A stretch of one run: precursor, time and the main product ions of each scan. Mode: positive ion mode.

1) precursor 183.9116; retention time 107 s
62.9288   100
64.9270   42
65.0375   11
67.0542   9
70.0642   5
77.0387   38
79.0535   17
81.0693   10
89.0592   6
90.9755   12
91.0530   22
93.0692   7
105.0686   7
139.9140   6
158.9642   6

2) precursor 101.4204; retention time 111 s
62.9285   100
64.9264   35
65.0371   9
67.0528   12
77.0383   18
79.0534   15
80.0498   5
81.0692   10
84.0807   6
90.9761   8
91.0536   13

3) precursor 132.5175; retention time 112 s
62.9285   100
64.9270   42
65.0384   10
67.0531   9
67.9335   6
72.9363   5
73.0272   7
77.0378   21
79.0535   12
81.0682   8
84.0799   5
89.0594   9
90.9759   9
91.0541   15
105.0680   7
107.0486   6
109.0648   7
115.0529   5

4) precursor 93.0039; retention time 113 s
62.9286   100
64.9267   41
65.0386   10
67.0533   14
69.0702   7
70.0655   6
72.9365   6
73.0278   6
77.0381   29
79.0535   17
81.0692   13
84.0812   7
87.0429   7
89.0591   5
90.9758   12
91.0536   19

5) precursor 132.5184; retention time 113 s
62.9283   100
64.9266   41
65.0376   10
67.0532   11
71.0498   5
72.9367   6
73.0285   6
77.0378   30
79.0536   12
81.0693   9
89.0576   9
90.9753   11
91.0537   13
95.0840   7
123.1154   7

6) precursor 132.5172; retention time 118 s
62.9285   100
64.9268   44
65.0382   11
67.0538   14
69.0692   6
72.9372   8
73.0279   7
77.0380   35
79.0531   17
81.0694   10
83.0484   6
84.0804   7
87.0431   10
89.0584   9
90.9755   9
91.0539   12
93.0688   8
95.0482   7
95.0855   6
102.0904   6
105.0697   8
109.0639   6

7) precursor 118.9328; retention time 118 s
62.9285   100
64.9265   35
65.0383   7
67.0538   17
69.0690   5
70.0638   6
72.9356   9
73.0282   9
77.0377   24
79.0531   12
81.0690   11
84.0803   5
89.0593   11
90.9764   12
91.0539   21
95.0849   6

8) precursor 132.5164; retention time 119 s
62.9284   100
64.9267   41
65.0376   6
67.0535   15
69.0684   7
71.9297   8
72.9360   6
73.0275   7
77.0380   32
78.0402   6
79.0535   15
81.0694   9
84.9599   6
89.0595   6
90.9763   11
91.0530   12
93.0625   5
102.0902   5
107.0471   5
122.9236   6
123.1157   7

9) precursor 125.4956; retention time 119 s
60.0802   6
62.9285   100
64.9265   39
65.0379   11
67.0538   17
69.0706   6
72.9354   5
73.0276   7
77.0378   32
79.0535   19
81.0690   14
84.9588   8
89.0592   6
90.9759   12
91.0537   12
97.0656   7

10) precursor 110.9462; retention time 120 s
62.9285   100
64.9267   46
64.9768   6
65.0382   16
67.0536   16
69.0698   6
70.0648   8
71.0493   6
72.9371   7
73.0286   6
77.0378   36
78.0435   6
79.0536   18
81.0686   15
84.0805   10
84.9590   6
89.0588   8
90.9759   14
91.0539   14
93.0672   6
97.0638   5
102.0905   6
105.0686   5
106.0650   6

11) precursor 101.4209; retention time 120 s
62.9286   100
64.9266   43
65.0383   14
67.0526   8
72.9365   6
73.0271   6
77.0382   28
79.0542   21
81.0699   17
84.0803   6
89.0589   11
90.9764   14
91.0535   15
93.0683   7
97.0642   6

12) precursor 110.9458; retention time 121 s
62.9286   100
64.9268   43
65.0380   10
67.0536   10
69.0696   8
71.9290   6
72.9373   8
77.0381   26
79.0536   18
81.0680   9
84.0807   5
84.9596   5
87.0428   7
89.0592   7
90.9763   16
91.0532   20
95.0851   7
97.0636   5
102.0907   5
105.0691   6
107.0486   5

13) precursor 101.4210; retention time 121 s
62.9286   100
64.9269   51
65.0378   11
67.0540   22
69.0709   7
70.0637   7
71.0484   6
72.9369   6
73.0277   10
77.0383   35
79.0540   16
81.0692   12
84.0800   6
89.0584   7
90.9750   6
91.0531   25
93.0688   8
95.0861   6

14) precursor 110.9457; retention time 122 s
62.9285   100
64.9267   47
65.0379   9
67.0535   15
67.9340   7
69.0700   5
70.0639   7
71.9290   6
72.9362   8
73.0279   7
77.0380   27
79.0535   15
81.0689   15
84.0799   7
89.0577   9
90.9752   11
91.0537   19
97.0642   6
102.0907   6
105.0687   10
107.0491   8

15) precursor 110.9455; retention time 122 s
62.9284   100
64.9265   43
65.0374   11
67.0536   12
69.0331   6
69.0698   11
70.0661   6
71.0492   5
72.9366   6
73.0276   7
77.0379   40
79.0536   20
80.0497   6
81.0685   16
84.0807   7
89.0595   13
90.9748   13
91.0534   15
95.0852   7
97.0648   7
99.0445   6
102.0918   6
107.0470   6
109.0640   6

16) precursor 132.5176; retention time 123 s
62.9286   100
64.9265   36
65.0373   14
67.0537   14
71.9289   5
72.9372   6
73.0276   9
77.0378   23
79.0540   24
81.0691   7
84.0794   9
89.0585   13
90.9761   12
91.0532   15
93.0678   6
105.0690   8
128.0610   6

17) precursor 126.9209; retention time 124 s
62.9284   100
64.9266   49
65.0378   11
67.0528   11
69.0689   9
71.9292   6
72.9373   8
73.0273   6
77.0375   21
79.0541   16
81.0686   10
84.0806   7
84.9585   8
85.0272   6
89.0600   15
90.9751   18
91.0537   21
93.0690   10
95.0840   7
105.0692   10
107.0474   6
107.0838   5
115.0519   6
123.0795   9

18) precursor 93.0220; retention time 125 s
62.9286   100
64.9268   39
65.0384   6
67.0536   14
67.9354   5
69.0679   5
70.0656   7
72.9361   5
73.0279   11
77.0382   20
78.0426   6
79.0540   9
81.0690   12
89.0594   7
90.9757   13
91.0539   14

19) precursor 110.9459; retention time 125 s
62.9284   100
64.9268   36
65.0377   11
67.0537   14
69.0325   6
72.9367   6
73.0287   8
77.0383   27
79.0538   18
81.0698   10
89.0595   10
90.9765   12
91.0538   12
93.0692   11
102.0902   7
103.0542   6
107.0481   5
107.0834   6

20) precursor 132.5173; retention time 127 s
62.9285   100
64.9274   50
65.0381   9
67.0405   6
67.0532   9
69.0698   9
71.0496   7
72.9368   6
73.0286   14
77.0378   29
79.0532   16
81.0695   10
89.0596   14
90.9757   11
91.0536   13
93.0681   13
102.0903   6
105.0689   7
115.0534   6
123.0796   5
123.1145   6

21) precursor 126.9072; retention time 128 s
62.9227   100
64.9205   46
65.0322   16
67.0468   12
69.0633   6
70.0578   7
71.9225   6
72.9298   8
73.0205   9
77.0308   26
79.0458   11
81.0616   10
84.0727   6
84.9508   8
87.0355   8
89.0512   9
90.9686   14
91.0451   22
93.0608   8
95.0773   7
97.0551   6
102.0811   9
105.0595   9
107.0383   9
115.0422   8
123.0695   13

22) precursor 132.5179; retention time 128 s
62.9286   100
64.9264   48
65.0385   12
67.0529   12
69.0691   7
70.0645   8
71.0475   6
73.0280   9
77.0378   24
79.0536   14
81.0702   11
82.0638   6
84.0792   7
87.0436   9
89.0365   6
89.0587   8
90.9762   17
91.0534   16
93.0682   8
95.0856   6
102.0905   7
105.0691   7
123.0796   9
123.1148   7

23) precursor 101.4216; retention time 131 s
62.9287   100
64.9263   32
65.0388   8
67.0538   12
69.0682   5
70.0652   6
77.0376   22
79.0534   11
81.0686   10
84.0804   7
87.0429   7
89.0599   9
90.9757   12
91.0535   14
93.0679   5
94.0660   6
97.0642   4

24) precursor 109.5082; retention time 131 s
60.0542   6
62.9285   100
64.9267   42
65.0380   10
67.0533   10
67.9335   6
69.0326   5
69.0699   8
72.9365   11
73.0286   7
77.0381   25
79.0543   18
81.0691   12
84.0800   6
84.9590   5
87.0430   7
89.0593   15
90.9763   14
91.0539   22
97.0652   7
102.0908   9
107.0511   6

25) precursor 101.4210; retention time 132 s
62.9286   100
64.9266   42
65.0380   10
67.0532   11
70.0652   9
71.0483   5
72.9357   6
73.0280   11
77.0382   17
79.0540   13
80.0511   5
81.0691   18
84.0798   13
87.0433   7
89.0589   9
90.9757   12
91.0536   19
93.0680   6
97.0650   9

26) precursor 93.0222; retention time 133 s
62.9284   100
64.9264   43
65.0383   12
67.0540   13
69.0693   7
71.0495   7
72.9356   7
73.0282   8
77.0379   34
79.0537   10
80.0482   12
80.9475   5
81.0680   15
84.0807   11
87.0436   12
89.0599   10
90.9759   14
91.0529   15

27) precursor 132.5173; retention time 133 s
62.9283   100
64.9266   39
65.0384   8
67.0532   14
71.0488   6
72.9372   5
73.0282   5
77.0386   34
79.0535   18
81.0693   9
84.0793   12
89.0593   10
90.9749   17
91.0541   18
93.0681   8
95.0850   10
97.0659   6
102.0896   5
105.0685   6
106.9492   5
107.0484   6
107.0830   5
109.0645   6
119.0834   6
123.0797   14
123.1155   5

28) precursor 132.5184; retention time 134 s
62.9285   100
64.9272   42
65.0377   13
67.0531   11
72.9373   5
73.0275   11
77.0377   28
78.0431   5
79.0539   17
80.0511   7
81.0699   16
84.9589   5
87.0427   9
89.0594   12
90.9754   10
91.0537   22
93.0552   5
93.0686   7
95.0834   5
97.0647   8
105.0692   6
123.0795   9
123.1163   8

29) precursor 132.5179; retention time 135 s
62.9286   100
64.9266   40
65.0380   7
67.0531   15
72.9355   5
73.0278   8
77.0381   35
79.0540   16
80.0486   6
81.0695   13
84.0810   6
87.0436   5
89.0592   16
90.9760   17
91.0542   12
93.0553   5
93.0684   7
94.0648   6
97.0655   9
102.0904   7
105.0694   6
106.9514   6
107.0848   9
109.0639   5
119.0861   5
123.0789   9

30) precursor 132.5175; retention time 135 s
62.9283   100
64.9269   44
65.0385   12
67.0537   13
69.0337   6
70.0631   5
72.9371   5
73.0278   10
77.0381   29
79.0536   16
81.0694   11
83.0846   5
84.0803   10
89.0589   13
90.9756   9
91.0536   15
93.0687   9
95.0855   7
102.0900   7
105.0687   11
106.0654   5
109.0657   5
123.0795   5

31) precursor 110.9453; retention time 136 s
62.9283   100
64.9265   38
65.0377   11
67.0536   16
69.0692   8
70.0642   6
71.0483   6
72.0803   8
72.9365   8
73.0280   9
77.0381   22
79.0534   13
81.0702   13
84.0796   11
85.0647   5
87.0435   6
89.0592   13
90.9752   10
91.0537   20
93.0698   8
99.0422   6
102.0901   6
105.0687   9
109.0644   9

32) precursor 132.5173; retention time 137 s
62.9284   100
64.9265   42
65.0378   8
67.0532   25
69.0694   11
71.0490   6
71.9279   6
72.9374   6
73.0284   6
77.0381   26
78.0435   5
79.0537   17
81.0694   14
84.0804   8
84.9591   7
87.0424   6
89.0583   10
90.9754   10
91.0540   16
93.0690   13
94.0633   8
97.0642   7
102.0908   11
105.0686   7
106.0639   6
107.0473   7
115.0528   13
123.0805   12
123.1141   6

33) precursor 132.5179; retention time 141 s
62.9285   100
64.9267   43
65.0375   14
67.0537   18
69.0681   7
72.9364   8
73.0283   12
77.0378   24
79.0531   18
80.0530   6
81.0689   14
87.0445   5
89.0589   9
90.9764   9
91.0539   16
93.0677   7
94.0654   6
95.0840   6
97.0640   8
102.0901   7
105.0680   8
107.0472   7
109.0622   7
109.1004   6
123.0792   6
123.1156   6

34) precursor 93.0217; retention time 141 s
62.9285   100
64.9266   44
65.0382   11
67.0540   13
69.0694   9
70.0649   7
71.0477   6
72.9371   5
73.0277   7
77.0381   32
79.0533   9
81.0692   15
84.0804   10
89.0601   10
90.9753   12
91.0534   18

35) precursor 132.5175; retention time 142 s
62.9284   100
64.9268   37
65.0379   18
67.0535   15
67.9352   6
68.0491   7
69.0342   6
69.0695   8
70.0649   10
71.0495   6
72.9359   7
73.0289   11
77.0381   31
79.0537   23
81.0700   18
83.0488   6
84.0799   10
84.9588   6
87.0433   6
89.0588   12
90.9765   12
91.0536   20
93.0699   7
94.0646   5
95.0857   11
102.0909   10
105.0692   11
106.0645   5
115.0527   7
123.0791   8
123.1167   6

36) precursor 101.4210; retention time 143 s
62.9286   100
64.9264   53
65.0386   10
67.0535   21
69.0693   12
71.0488   7
72.0794   5
72.9367   6
73.0285   6
77.0384   39
79.0539   20
80.0498   5
81.0684   10
84.0807   7
84.9583   6
87.0436   9
89.0591   18
90.9760   15
91.0542   19
93.0690   7
95.0848   7
97.0645   8

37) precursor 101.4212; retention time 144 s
62.9286   100
64.9270   47
65.0379   12
67.0536   16
69.0691   8
70.0648   8
71.0480   6
72.9361   6
73.0266   8
77.0380   33
79.0537   16
80.0508   5
81.0690   12
83.0484   6
84.0807   8
84.9588   7
87.0441   9
89.0584   11
90.9759   6
91.0533   24
93.0565   8
93.0663   6
94.0647   6
95.0848   7
97.0642   9

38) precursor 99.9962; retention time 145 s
60.0803   7
62.9286   100
64.9266   48
65.0385   14
67.0536   22
67.9345   9
69.0688   7
70.0644   6
71.0491   9
72.9365   6
73.0276   12
77.0383   38
79.0541   14
80.0471   6
81.0694   8
84.0805   8
87.0443   6
89.0600   10
90.9751   15
91.0534   19
95.0835   9
97.0638   6

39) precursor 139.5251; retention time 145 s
62.9285   100
64.9266   42
65.0376   12
67.0538   18
67.9338   6
69.0693   13
72.9359   5
73.0282   5
77.0380   30
79.0531   18
81.0694   17
84.0800   9
84.9586   6
87.0437   11
89.0594   9
90.9757   14
91.0535   16
93.0693   11
95.0844   9
97.0641   7
102.0908   7
105.0696   9
107.0476   8
107.0817   5
115.0529   9
123.0799   12
133.0856   5

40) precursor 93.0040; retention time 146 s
62.9286   100
64.9269   49
65.0380   11
67.0535   18
69.0697   7
71.0489   7
71.9297   5
72.9362   6
73.0267   9
77.0379   35
79.0541   15
81.0690   20
87.0440   12
89.0590   11
90.9758   14
91.0533   19

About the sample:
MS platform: 6540 Q-TOF LC/MS
Preparation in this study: Purified toxin standards analysed by reverse-phase LC-MS/MS on an Agilent 6540 Q-TOF.
Study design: Each run is a single purified toxin, so there are no biological comparison groups.
Run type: standard
Material: azaspiracid AZA-5
Dataset: MetaboLights MTBLS599 - GNPS Marine toxins spectral database for dereplication purpose
Repository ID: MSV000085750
